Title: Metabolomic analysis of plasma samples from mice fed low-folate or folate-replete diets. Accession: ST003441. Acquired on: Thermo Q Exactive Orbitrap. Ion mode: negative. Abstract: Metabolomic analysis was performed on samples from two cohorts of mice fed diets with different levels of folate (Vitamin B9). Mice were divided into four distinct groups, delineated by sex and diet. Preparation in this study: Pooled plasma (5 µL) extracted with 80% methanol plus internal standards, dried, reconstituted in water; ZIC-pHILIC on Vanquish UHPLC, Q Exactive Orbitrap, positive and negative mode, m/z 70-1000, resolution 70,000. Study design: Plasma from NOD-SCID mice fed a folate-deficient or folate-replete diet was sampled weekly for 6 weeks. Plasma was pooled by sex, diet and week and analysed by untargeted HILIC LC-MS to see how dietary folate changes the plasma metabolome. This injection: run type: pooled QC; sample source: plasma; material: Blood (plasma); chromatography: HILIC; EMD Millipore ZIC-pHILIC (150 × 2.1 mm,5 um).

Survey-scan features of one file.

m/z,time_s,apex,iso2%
175.062,766,2.6e4,-
145.015,766,1.5e4,-
298.914,767,1.3e5,-
313.932,767,6.1e4,-
172.970,767,2.4e4,-
489.068,767,2.4e4,-
287.912,767,2.1e4,-
114.936,768,4.5e4,-
172.950,768,4.0e4,-
235.954,768,3.3e4,-
294.889,769,7.6e4,-
312.900,769,5.0e4,-
130.088,769,2.8e4,-
299.914,769,2.8e4,-
189.077,769,2.6e4,-
412.092,769,1.8e4,-
281.903,769,1.6e4,-
184.099,769,1.5e4,-
293.892,771,1.1e5,-
174.963,771,7.9e4,-
305.995,771,1.9e4,-
170.102,771,1.8e4,-
239.112,771,1.6e4,-
134.961,772,5.3e4,-
125.061,772,2.3e4,-
195.940,772,2.2e4,-
210.914,772,2.1e4,-
300.904,772,1.8e4,-
256.903,772,1.6e4,-
330.010,773,1.6e4,-
371.870,774,3.5e4,-
78.967,774,2.1e4,-
166.023,774,2.1e4,-
210.114,774,2.0e4,-
228.916,774,1.7e4,-
134.974,775,1.1e5,-
136.937,775,3.8e4,-
159.114,775,2.5e4,-
131.072,775,1.9e4,-
296.878,775,1.7e4,-
154.954,775,1.7e4,-
92.026,775,1.6e4,-
105.020,775,1.6e4,-
438.867,775,1.5e4,-
219.187,775,1.5e4,-
125.900,777,9.4e4,-
224.916,777,2.9e4,-
176.943,777,2.1e4,-
308.058,777,2.0e4,-
360.878,777,1.8e4,-
153.031,777,1.6e4,-
254.907,778,3.4e4,-
221.083,778,2.9e4,-
398.874,779,4.4e4,-
154.966,779,3.5e4,-
140.036,779,2.3e4,-
224.093,779,1.9e4,-
201.114,779,1.6e4,-
219.941,780,2.1e4,-
167.054,780,1.6e4,-
172.951,781,3.1e4,-
186.115,781,2.7e4,-
269.213,781,1.7e4,-
223.109,781,1.6e4,-
358.882,783,9.5e4,-
140.966,783,6.1e4,-
319.900,783,2.4e4,-
272.019,783,2.3e4,-
356.905,783,2.0e4,-
172.143,784,2.1e4,-
164.984,784,1.7e4,-
436.859,785,3.7e4,-
250.907,785,1.6e4,-
359.881,786,3.2e4,-
172.951,786,3.1e4,-
172.930,786,2.6e4,-
418.848,786,1.8e4,-
148.962,787,3.1e4,-
227.093,787,2.6e4,-
152.072,787,1.8e4,-
458.841,789,2.9e4,-
158.945,789,2.2e4,-
212.939,789,2.2e4,-
190.931,790,1.9e4,-
166.062,790,1.9e4,-
379.867,790,1.7e4,-
268.072,790,1.7e4,-
220.888,791,1.5e4,-
125.900,794,1.0e5,-
252.931,795,1.7e4,-
192.920,795,1.6e4,-
214.935,796,1.5e4,-
278.929,796,1.5e4,-
194.119,797,1.8e4,-
380.864,798,5.4e4,-
180.067,800,1.5e4,-
321.896,801,2.0e4,-
327.986,801,1.6e4,-
145.087,801,1.5e4,-
125.900,803,6.7e4,-
